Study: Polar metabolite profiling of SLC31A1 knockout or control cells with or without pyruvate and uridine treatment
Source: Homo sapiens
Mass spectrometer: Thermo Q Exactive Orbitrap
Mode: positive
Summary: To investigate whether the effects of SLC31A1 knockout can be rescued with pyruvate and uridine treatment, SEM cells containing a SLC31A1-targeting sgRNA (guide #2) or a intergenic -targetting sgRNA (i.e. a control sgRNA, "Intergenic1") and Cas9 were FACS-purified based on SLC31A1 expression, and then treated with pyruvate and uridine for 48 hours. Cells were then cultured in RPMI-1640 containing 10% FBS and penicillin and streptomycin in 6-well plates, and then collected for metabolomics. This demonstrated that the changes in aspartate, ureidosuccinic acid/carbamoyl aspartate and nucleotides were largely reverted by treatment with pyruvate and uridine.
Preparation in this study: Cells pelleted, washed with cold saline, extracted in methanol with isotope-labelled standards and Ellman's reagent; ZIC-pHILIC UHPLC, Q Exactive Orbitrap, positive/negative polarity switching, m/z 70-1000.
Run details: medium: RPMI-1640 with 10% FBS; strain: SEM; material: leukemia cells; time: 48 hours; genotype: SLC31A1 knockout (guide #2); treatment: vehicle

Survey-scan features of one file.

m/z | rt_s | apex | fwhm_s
234.061 | 499 | 7.9e4 | 12
340.075 | 499 | 7.2e4 | 9
261.071 | 499 | 6.5e4 | 21
236.014 | 499 | 5.0e4 | 8
343.063 | 499 | 4.3e4 | 9
344.107 | 500 | 2.4e5 | 14
267.118 | 500 | 7.7e4 | 28
267.090 | 500 | 7.6e4 | 18
165.051 | 500 | 5.7e4 | 22
187.108 | 500 | 5.3e4 | 8
231.047 | 502 | 2.1e5 | 8
288.069 | 502 | 1.5e5 | 27
228.050 | 502 | 1.1e5 | 24
584.143 | 502 | 1.0e5 | 37
349.122 | 502 | 9.5e4 | 18
205.118 | 502 | 9.0e4 | 12
291.118 | 502 | 5.2e4 | 22
455.121 | 502 | 5.1e4 | 27
398.127 | 503 | 1.9e5 | 61
197.056 | 503 | 1.1e5 | 40
191.102 | 503 | 1.1e5 | 14
431.057 | 503 | 9.6e4 | 15
311.108 | 503 | 6.8e4 | 15
157.133 | 503 | 4.5e4 | 8
274.092 | 505 | 2.9e5 | 24
332.095 | 505 | 2.2e5 | 16
431.078 | 505 | 1.2e5 | 59
333.059 | 505 | 1.1e5 | 13
595.112 | 505 | 9.3e4 | 22
416.138 | 505 | 9.2e4 | 12
199.060 | 505 | 8.2e4 | 33
182.033 | 505 | 6.3e4 | 24
88.112 | 505 | 5.2e4 | 15
229.199 | 505 | 4.2e4 | 9
328.103 | 506 | 1.7e5 | 9
512.160 | 506 | 1.7e5 | 15
412.143 | 506 | 7.6e4 | 22
530.171 | 506 | 7.0e4 | 18
78.067 | 508 | 4.0e5 | 12
292.102 | 508 | 2.6e5 | 49
196.073 | 508 | 2.2e5 | 22
363.069 | 509 | 2.7e5 | 13
524.160 | 509 | 2.4e5 | 12
132.105 | 509 | 2.0e5 | 7
124.073 | 509 | 1.5e5 | 10
218.113 | 509 | 1.1e5 | 19
211.019 | 509 | 1.1e5 | 13
460.145 | 509 | 1.0e5 | 10
288.055 | 509 | 9.5e4 | 12
556.147 | 509 | 9.5e4 | 51
362.073 | 509 | 8.8e4 | 7
540.156 | 509 | 8.3e4 | 13
421.334 | 509 | 7.5e4 | 30
401.212 | 509 | 7.0e4 | 16
322.123 | 509 | 5.6e4 | 9
161.092 | 509 | 5.2e4 | 9
568.148 | 511 | 1.1e5 | 13
375.197 | 511 | 1.0e5 | 13
196.064 | 511 | 9.9e4 | 13
510.144 | 511 | 9.4e4 | 12
293.010 | 511 | 7.8e4 | 15
379.042 | 511 | 7.3e4 | 9
357.117 | 511 | 6.6e4 | 9
385.051 | 511 | 5.7e4 | 7
445.977 | 511 | 5.6e4 | 10
150.026 | 511 | 4.4e4 | 10
358.114 | 512 | 2.5e5 | 13
394.132 | 512 | 1.6e5 | 15
114.055 | 514 | 4.0e5 | 18
164.091 | 514 | 3.2e5 | 21
176.092 | 514 | 2.9e5 | 10
424.144 | 514 | 1.8e5 | 15
332.146 | 514 | 1.1e5 | 10
157.074 | 514 | 1.1e5 | 22
427.098 | 514 | 8.4e4 | 21
542.171 | 514 | 8.4e4 | 10
159.185 | 514 | 7.5e4 | 24
154.044 | 514 | 7.2e4 | 16
371.040 | 514 | 5.3e4 | 9
135.095 | 515 | 3.3e5 | 13
294.109 | 515 | 2.6e5 | 12
175.072 | 515 | 2.3e5 | 12
367.037 | 515 | 1.4e5 | 18
377.070 | 515 | 1.0e5 | 43
144.138 | 515 | 9.1e4 | 110
433.329 | 515 | 7.0e4 | 30
306.098 | 515 | 6.9e4 | 10
505.118 | 515 | 6.4e4 | 13
528.155 | 515 | 5.3e4 | 16
202.180 | 515 | 4.1e4 | 6
168.085 | 515 | 3.8e4 | 9
164.067 | 517 | 2.3e5 | 31
123.040 | 517 | 1.8e5 | 28
463.088 | 517 | 1.7e5 | 16
181.097 | 517 | 1.6e5 | 52
86.096 | 517 | 9.3e4 | 7
461.357 | 517 | 8.4e4 | 21
329.004 | 517 | 7.9e4 | 40
688.106 | 517 | 7.3e4 | 7
290.134 | 517 | 7.2e4 | 13
